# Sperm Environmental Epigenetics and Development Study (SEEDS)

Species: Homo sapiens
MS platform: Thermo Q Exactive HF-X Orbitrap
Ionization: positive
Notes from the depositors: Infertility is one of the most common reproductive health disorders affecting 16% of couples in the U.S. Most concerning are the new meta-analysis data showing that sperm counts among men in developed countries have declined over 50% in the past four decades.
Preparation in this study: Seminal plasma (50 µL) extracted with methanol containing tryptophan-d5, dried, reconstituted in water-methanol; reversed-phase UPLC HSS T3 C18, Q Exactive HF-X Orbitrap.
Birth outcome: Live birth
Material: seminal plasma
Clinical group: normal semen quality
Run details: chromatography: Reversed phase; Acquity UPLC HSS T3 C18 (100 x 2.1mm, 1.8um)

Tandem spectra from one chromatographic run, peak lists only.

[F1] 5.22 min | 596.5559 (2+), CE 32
strong (>30%): 86.0965 714.3557 714.6875 110.0715 131.1183 715.0217
medium (5-30%): 84.0445 129.1026 231.0986 751.3666 242.1497 203.1021 751.7000 84.0810 147.0763 130.0504 140.0706 715.3511 102.0551 591.8052 101.0713 752.0355 360.1405 371.1674 596.5590 185.0929 592.3054 225.1258

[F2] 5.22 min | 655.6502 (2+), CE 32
strong (>30%): 110.0715 129.1023 646.8017
medium (5-30%): 101.0709 646.3076 647.3002 185.1653 261.1569 241.0832 635.2505 226.1181 762.1115 212.1030 240.0962 147.1128 369.1451 209.0936 221.1040 130.0497 130.0855 757.3533 629.2988 675.3748 638.2993 258.1091 756.3575 607.2499 93.0443

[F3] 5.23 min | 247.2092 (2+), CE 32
strong (>30%): 238.6955 85.0285
medium (5-30%): 86.0316 365.2775 239.1988 112.1117 188.1026 58.0660 84.0816 201.1240 188.0708 84.9609 132.1032 187.1019 130.1136 86.0966 275.2035 212.0936 436.3469 302.8205 210.1682 60.0811 146.0616 144.1080 187.0293 183.1167 302.7544
weak (<5%): 327.0542

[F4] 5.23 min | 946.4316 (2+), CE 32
strong (>30%): 946.4236 924.4067
medium (5-30%): 937.4203 937.9236 923.9104 915.4067 936.9263 914.9039 924.8971 909.4001 915.8633 908.9224 332.1912 337.0561
weak (<5%): 261.1560 782.8223 928.3920 767.8271 812.4043 293.0323 244.1311 460.9398 135.5133

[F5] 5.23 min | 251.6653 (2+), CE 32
strong (>30%): 86.0965 129.1024 240.1344
medium (5-30%): 371.2289 84.0809 389.2383 69.0697 222.1261 260.1977 258.1455
weak (<5%): 251.6656 87.0999 390.2448 147.1146

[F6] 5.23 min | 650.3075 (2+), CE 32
strong (>30%): 650.3080 201.1234
medium (5-30%): 110.0714 641.7996 590.3416 641.3017 253.0928 421.7169 586.2625 842.4274 705.3688
weak (<5%): 462.2451 577.2668 536.2532 156.1019 592.7972 229.1180 175.1189 141.1022 586.7599 1071.5062 710.2764 642.2954 422.2186 714.3327 130.0647 129.1019 472.2063

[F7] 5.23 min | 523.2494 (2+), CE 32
strong (>30%): 629.2634 406.2063 207.0975 839.3996 189.0869 120.0654 363.6627 406.7080
medium (5-30%): 630.2614 515.2227 183.1494 87.0553 216.0974 811.4093 463.7231 171.0768 244.0929 612.2366 355.1497 840.3990 102.0554 315.1354 601.2676 397.6958 88.0394 420.2061 226.0840 86.0962

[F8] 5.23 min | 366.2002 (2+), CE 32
strong (>30%): 129.1023 86.0965 131.0818 366.2025 84.0809 242.1129
medium (5-30%): 132.1024 357.6867 260.1965 490.2864 214.1191 240.1335 84.0442 348.6826 87.0553 138.0551 357.1983 60.0444 155.0823 309.6617 86.0600 243.1165 168.0654 343.1611 68.0498 243.1697 110.0725 181.0611

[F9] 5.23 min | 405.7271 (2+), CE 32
strong (>30%): 201.1234 110.0714 405.7269 86.0965
medium (5-30%): 582.3361 284.1716 229.1181 88.0393 156.0766 129.1024 266.1617 84.0808 183.1129 141.1021 147.1129 202.1264 87.0553 468.2928 348.2139 156.1025 130.0865 158.0926 186.0872 251.1504 397.2393 227.1391
weak (<5%): 565.3106 583.3383

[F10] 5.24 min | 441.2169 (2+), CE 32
strong (>30%): 441.2133 201.1235 427.1866 110.0717 84.0809 86.0966 129.1022 130.0659 70.0653
medium (5-30%): 120.0812 88.0393 421.1835 312.1679 231.1134 411.6837 141.1029 84.0448 235.1250 156.1028 493.2175 389.2122 130.0854 343.1505 229.1168 526.2285 186.0887 435.8549 207.1261

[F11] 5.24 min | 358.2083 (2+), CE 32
strong (>30%): 186.1239 502.2990 72.0809 274.1871 175.1191
medium (5-30%): 403.2292 214.1186 141.1021 169.0974 341.1825 88.0394 127.0867 158.0929 110.0712 503.3001 201.1238 229.1177 257.1603 87.0554 251.1384 116.0709 142.0982 70.0654 385.2211 306.1777
weak (<5%): 152.0697 187.1288 611.3439

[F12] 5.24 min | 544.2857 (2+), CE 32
strong (>30%): 522.2908 129.1023 155.1182 522.7895
medium (5-30%): 84.0808 513.2849 284.1610 186.1242 267.1336 147.0766 397.2456 266.1504 110.0967 234.1086 760.4220 130.0498 513.7873 110.0732 647.3376 86.0967 185.1647 84.0446 419.2301 548.2696 379.2363 137.1074
weak (<5%): 457.7657 217.0820

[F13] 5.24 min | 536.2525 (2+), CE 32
strong (>30%): 536.2526 110.0714
medium (5-30%): 421.7168 527.7417 253.0930 705.3678 590.3409 527.2485 422.2188 462.2449 472.2049 84.0808 357.6697 129.1021 577.2731 528.2386 175.1194 235.0825 130.0655
weak (<5%): 349.1241 87.0554 482.1624 463.2024 112.0874 115.0865 88.0394 350.1111 472.7061

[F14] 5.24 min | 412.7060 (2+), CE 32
strong (>30%): 412.7071 70.0652 120.0808 110.0716
medium (5-30%): 283.6555 129.1025 84.0810 231.1140 235.1199 332.1924 147.1134 207.1239 130.0859 84.0443 186.0910 493.2255 469.2496 195.0873 284.1563 166.0607 274.6470 240.1291
weak (<5%): 465.2239 156.0779 301.1385 266.1347 121.0833 205.0835

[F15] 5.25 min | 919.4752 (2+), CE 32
strong (>30%): 919.4650
medium (5-30%): 755.8698 756.3577 197.1294 129.1024 1510.6918 910.9537 812.4229 215.1389 187.1442
weak (<5%): 1511.6857 261.1549 910.4584 332.1951 747.3490 295.1399 216.0991 756.8486 310.2124 675.3846 812.9128 911.4442 442.1902 142.1231 157.0976 836.3525 258.1082 746.8704

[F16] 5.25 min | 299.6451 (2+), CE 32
strong (>30%): 281.0508 317.1026 110.0716 283.0423 186.0068 140.0018 302.0588 271.0956 167.9973 285.0270 282.0523
medium (5-30%): 74.0600 116.0698 272.0822 251.1475 118.0486 204.0160 265.0169 72.0438 158.0106 284.0350 267.0065 277.1505 318.1007 254.0676 235.1143 205.0811 70.0645

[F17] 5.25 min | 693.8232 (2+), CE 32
strong (>30%): 693.8255
medium (5-30%): 201.1236 110.0714 677.3732 465.2386 129.1025 685.3146 641.3023 253.0939 792.4034 684.8220
weak (<5%): 929.4570 579.7687 636.3079 641.8033 229.1179 156.1019 141.1021 710.2823 234.1449 465.7347 491.3059 130.0654 678.3749 572.3272 685.7992 793.4015 268.1769

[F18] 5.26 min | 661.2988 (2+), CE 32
strong (>30%): 661.2993
medium (5-30%): 597.2527 597.7505 480.1702 652.2928 652.7916 110.0714 201.1239
weak (<5%): 539.7378 732.2579 603.7849 588.2445 408.1855 842.4304 129.1024 590.3436 462.2497 365.1433 175.1190 540.2364 588.7410 293.1588 130.0665 604.2822 714.3320 653.2997 253.0934 617.2377

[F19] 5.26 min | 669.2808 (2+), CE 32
strong (>30%): 669.2822 647.2684
medium (5-30%): 660.7727 660.2760 647.7692 418.6786 110.0716 638.2661 605.2316 638.7607 324.6127 596.2258 129.1019 574.2209 130.0668 583.2217 387.0732 589.7502
weak (<5%): 440.6918 605.7258 409.6779 419.1821 201.1249 611.7664 424.1510 661.2881 398.1343 546.3140

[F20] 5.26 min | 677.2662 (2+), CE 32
strong (>30%): 677.2656 655.2548 654.7535 646.2480
medium (5-30%): 668.2632 655.7517 649.1670 645.7476 130.0661 668.7626 632.7576 646.7493 546.3267 110.0715 170.0605 529.2927 201.1240 397.0807 705.3706 426.6640 621.1700 637.2388 633.2586 667.7571 661.3466 582.1967 112.0890 448.6797

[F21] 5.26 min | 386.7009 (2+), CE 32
strong (>30%): 364.7061 308.1640
medium (5-30%): 365.2068 287.1783 308.6663 86.0965 230.6354 128.0708 70.0652 222.6554 84.0445 110.0594 112.0870 166.1139 286.6419 343.1861
weak (<5%): 102.0551 175.1190 356.1899 386.7000 257.1114 82.0652

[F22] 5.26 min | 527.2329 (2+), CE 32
strong (>30%): 110.0715 86.0965 84.0445
medium (5-30%): 129.1020 84.0809 518.7358 515.5117 515.7613 120.0810 101.0712 225.0977 554.2775 610.3155 156.0775 511.2533 421.7191 166.0607 518.2375 553.7794 253.0913 610.8199 659.3318 519.2288 111.0739 240.1341 510.2394 129.0660 235.1193

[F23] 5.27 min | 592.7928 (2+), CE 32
strong (>30%): 110.0715 592.7938 86.0966 129.1025 84.0808 84.0445
medium (5-30%): 553.7731 722.0270 195.0783 610.3206 554.2687 698.3054 702.5690 101.0713 225.0986 722.3411 141.0660 528.7504 584.2864 102.0554 721.6920 702.3120 147.0764 497.2622 83.0602 705.3606 622.6266 253.0943

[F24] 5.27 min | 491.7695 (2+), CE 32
strong (>30%): 116.0706 129.1022 491.7683
medium (5-30%): 84.0808 867.4684 70.0651 86.0964 420.2402 434.2372 240.1362 229.1554 110.0713 754.3768 868.4710 420.7381 84.0446 425.7245 434.7401 222.1237
weak (<5%): 195.1130 186.0873 426.2227 411.7252 569.2966 72.0803 416.7166 117.0736 216.1334

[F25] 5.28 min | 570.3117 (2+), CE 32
strong (>30%): 570.3127 505.7911
medium (5-30%): 129.1025 506.2905 84.0808 561.3098 110.0717 84.0447 561.8060 442.2813 86.0963 116.0707 538.7964 771.4539 278.1495 201.1239
weak (<5%): 434.2610 240.1345 150.0915 101.0716 539.2946 193.0975 112.0877 448.2600 657.4064 512.7793 562.2994 130.0491

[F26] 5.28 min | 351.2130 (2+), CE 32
strong (>30%): 306.2057 110.0718 319.0758 315.0658 333.0765 84.0807 336.9324 86.0962 218.8659 70.0649 53.3155 227.0339 77.0402 106.5852

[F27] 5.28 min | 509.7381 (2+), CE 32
strong (>30%): 102.0550 72.0809 129.1023 84.0445 509.7382 259.0925 355.1608 130.0499 361.2081 84.0808 240.1334
medium (5-30%): 760.3826 239.1503 118.0862 233.1136 101.0708 445.2177 337.1509 241.0839 489.2669 754.3464 472.2427 226.1189 244.1297 471.2570 451.2002 383.1558 187.1088

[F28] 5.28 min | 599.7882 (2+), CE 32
strong (>30%): 599.7901 110.0714 187.1080
medium (5-30%): 477.7313 215.1026 590.7835 547.2656 591.2840 478.2313 492.7422 885.4037 984.4822 956.4702
weak (<5%): 142.0861 229.1182 243.1074 127.0866 756.3574 225.0988 201.1237 120.0811 129.1026 387.1935 156.0770 547.7685 556.2690 314.1697 319.1388

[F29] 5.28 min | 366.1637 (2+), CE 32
strong (>30%): 433.2041 154.0499 84.0444 72.0808 102.0550 235.1077 70.0653 542.2566
medium (5-30%): 112.0871 130.0499 207.1127 148.0605 415.1920 271.1279 98.0964 157.1088 253.1167 126.0551 239.1496 227.1431 181.1334 434.2051 108.0444 241.1309 524.2475 416.1842 397.1816 136.0388

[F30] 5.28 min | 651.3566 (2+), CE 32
strong (>30%): 201.1236 110.0714 129.1024 642.3004 641.8054
medium (5-30%): 586.7610 202.1268 590.3405 253.0935 591.3495 843.4346 462.2418 593.2890 141.1025 422.2196 578.2782 706.3682 156.1021 229.1170 536.7532 175.1184 842.4169 1072.4969 705.3630 111.0758 593.7939 234.1080 715.3172

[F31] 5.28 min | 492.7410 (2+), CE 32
strong (>30%): 492.7434 116.0707 110.0715 72.0809 129.1023
medium (5-30%): 84.0809 86.0965 426.2232 70.0653 483.7378 420.7427 868.4710 440.2197 434.7423 201.1234 84.0444 117.0746 378.6863 240.1339 484.2495 742.3856 102.0547 426.7215 156.0769 229.1182 130.1060 225.0989 755.3797

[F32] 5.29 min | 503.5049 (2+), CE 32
strong (>30%): 86.0965 70.0652 129.1024 110.0715 84.0807 84.0443
medium (5-30%): 571.2832 570.9538 101.0708 105.0662 216.0983 428.7155 116.0713 536.2690 535.9377 571.6242 157.0988 428.4666 585.3173 120.0816 185.0922 235.1197 181.0606 187.1444 536.6046 145.0974 564.7728 341.1978

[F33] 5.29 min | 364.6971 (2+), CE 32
strong (>30%): 364.7014 313.1837
medium (5-30%): 313.6852 165.0548 308.1638 136.0759 290.1814 182.0808 110.0713 147.0449 123.0452 356.1956 84.0446 84.0804 281.1725 86.0966 352.2480 70.0656 129.1024 302.7914 304.1759 290.6760 336.9286 341.6992 107.0500 119.0488 112.1120 300.1551

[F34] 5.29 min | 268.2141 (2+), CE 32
strong (>30%): 268.2177 259.7013 112.1123 129.1392
medium (5-30%): 250.6985 58.0654 259.2064 81.0703 222.1151 245.1553 84.0809 99.0801 209.0783 98.0967 219.7061 182.6546 61.0580 64.9149

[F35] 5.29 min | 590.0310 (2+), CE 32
strong (>30%): 86.0964 110.0713 681.9626 147.0763 681.6302
medium (5-30%): 130.0499 173.1283 201.1232 183.1130 84.0444 187.1440 84.0807 682.2952 128.1069 136.0756 129.1020 101.0709 157.0972 195.0864 296.1975 185.0917 682.6292 105.0660 167.0925 223.1094 202.1239 216.0978 719.6579

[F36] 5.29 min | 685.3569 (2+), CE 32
strong (>30%): 110.0714 129.1021 672.5727 672.3156 871.4012 101.0710 871.8973
medium (5-30%): 676.8074 680.3343 581.2748 185.0927 672.8282 428.1834 204.0884 676.3088 186.0797 319.1429 581.6078 138.0548 667.2762 840.4225 677.3007 105.0668 240.1381 185.1649 167.0830 295.1405 677.0531

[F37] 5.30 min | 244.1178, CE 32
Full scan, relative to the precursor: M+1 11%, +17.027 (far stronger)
strong (>30%): 244.1212 198.1126 169.0861 142.0501
medium (5-30%): 86.0965 69.0700
weak (<5%): 130.0491 85.0284 226.0667 156.0632

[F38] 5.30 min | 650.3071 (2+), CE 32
strong (>30%): 650.3030 110.0716
medium (5-30%): 105.0660 147.0764 201.1232 129.1024 130.0499 866.3813 136.0754 216.0972 866.8879 185.1649 195.0876 101.0709 641.7930 181.0603 643.9446 310.1411 900.8871 789.3846 590.3322 641.2985 253.0936
weak (<5%): 462.2383 421.7142 631.9366 156.1026 842.4277

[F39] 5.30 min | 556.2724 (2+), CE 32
strong (>30%): 556.2723 187.1078 156.0768
medium (5-30%): 215.1027 110.0714 449.2252 798.3757 897.4440 142.0862 669.3320 127.0868 201.1230 229.1181 449.7250 956.4734 203.2235 799.3817 314.1717 760.3871 532.2724
weak (<5%): 267.1089 188.1109 169.0975 661.3151 898.4407 129.1387 183.1127 570.2645

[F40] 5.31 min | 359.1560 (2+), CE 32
strong (>30%): 433.2041 72.0809 88.0394 84.0444 257.1125 70.0651 102.0550
medium (5-30%): 130.0498 152.0708 239.1021 213.1227 112.0872 140.0346 148.0610 415.1917 259.0919 157.1098 434.2023 306.6301 397.1931 241.0832 336.1648 241.1261 416.1795 170.0806 158.0448 286.1501 239.1511

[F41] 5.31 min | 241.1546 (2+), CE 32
strong (>30%): 232.1494 153.1023 84.0444 174.1079 210.1545 154.1102 183.9121 160.1099
medium (5-30%): 227.0190 229.0005 152.1165 145.1050 223.1412 175.1205 167.1049 232.6529 176.1038 131.1079 195.0764 102.0547 183.1131 130.0504 227.9380 243.0198 81.0695 201.9219 174.6088 131.0859

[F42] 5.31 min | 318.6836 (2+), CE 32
strong (>30%): 318.6839 295.6811 130.0499
medium (5-30%): 84.0444 269.1567 246.1549 255.1599 110.0713 296.1821 232.1569 352.2482 218.1593 309.6790 156.0764 286.6765 269.6604 292.1586 454.2669 246.6555
weak (<5%): 86.0598 272.6778 85.0279 204.6361 255.6634 241.1637 232.6577 278.1632 264.1680

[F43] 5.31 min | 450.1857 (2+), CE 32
strong (>30%): 72.0809 110.0714 156.0769
medium (5-30%): 201.1236 335.6696 86.0964 428.1935 70.0652 182.0810 157.0806 84.0445 743.3635 670.3334 73.0841 229.1191 136.0759 426.7240 111.0745 799.3678 102.0551 400.1913 428.6897 230.1213 112.0866 419.1858 239.1520 202.1270 183.1134

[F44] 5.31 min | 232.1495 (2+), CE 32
strong (>30%): 85.0285
medium (5-30%): 183.9118 173.0803 186.1121 153.1025 174.1060 143.0703 217.9547 199.9435 60.0809 175.1178 160.1100 118.0496 201.9232 167.1008 145.1052 131.0855 154.1103
weak (<5%): 183.1127 164.0557 152.0928 174.6090 223.1451 203.9400 147.1037 213.9605 69.0700 130.1002

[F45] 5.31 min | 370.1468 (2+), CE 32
strong (>30%): 187.1081 72.0808 449.2258 348.1530 673.3123 110.0713 213.1231 370.1508
medium (5-30%): 156.0769 532.2764 348.6542 161.1343 147.1171 84.0809 70.0654 201.1250 84.0448 195.1142 102.0552 112.0860 399.6920 359.5023 142.0865 352.1467 109.1016 216.3797 127.0876 135.1174

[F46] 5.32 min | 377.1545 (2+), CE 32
strong (>30%): 70.0653 84.0809 129.1025 136.0757 84.0443 137.0797 687.3290 110.0717 355.1620 86.0968 120.0806 131.9929 72.4736 94.0771 104.4236

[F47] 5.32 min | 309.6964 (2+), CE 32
strong (>30%): 137.0452 84.0807 300.6911 110.0707 269.1808 218.8706 136.0765
medium (5-30%): 208.8826 401.3082 86.0966 263.9015 277.6752 236.8773 294.9258 115.5427 291.6807 130.0867 118.0703 220.8871

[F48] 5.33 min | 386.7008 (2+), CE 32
strong (>30%): 321.0510 110.0707 84.0806 70.0658 86.0967 84.0440 129.1024 268.6008 136.0742 102.0558 80.2579

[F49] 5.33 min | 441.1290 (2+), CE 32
strong (>30%): 182.0814 136.0757 460.1024 165.0547
medium (5-30%): 269.0443 297.0380 110.0710 478.1114 84.0440 251.0341 432.1035 223.0394 129.1022 84.0805 461.1015 165.0823 241.0824 86.0961 287.0630 123.0446 140.0010 102.0554 279.0291 119.0488 183.0842 433.1183 166.0589
weak (<5%): 86.2198

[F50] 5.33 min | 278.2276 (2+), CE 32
strong (>30%): 136.0760 128.1127 116.0709 84.0808 129.1392 112.1119 269.2228 260.2170 119.5994 203.2234
medium (5-30%): 98.0961 260.7160 72.0444 269.7256 115.1232 205.9888 149.0229 84.0444 70.0651 172.1819 348.2519 251.2104 229.2416 58.0653 155.1518 251.7065 127.1235 110.0954

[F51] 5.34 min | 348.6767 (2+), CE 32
strong (>30%): 348.6767 120.0809 231.1129 70.0652 110.0715 219.6270 204.1341
medium (5-30%): 235.1187 84.0810 341.1925 207.1236 129.1032 438.2453 195.0880 186.0909 166.0608 84.0447 351.1745 217.1079 420.2337 339.6687 213.0984 130.0858 465.2223 147.1128 232.1172 210.6195
weak (<5%): 220.1285
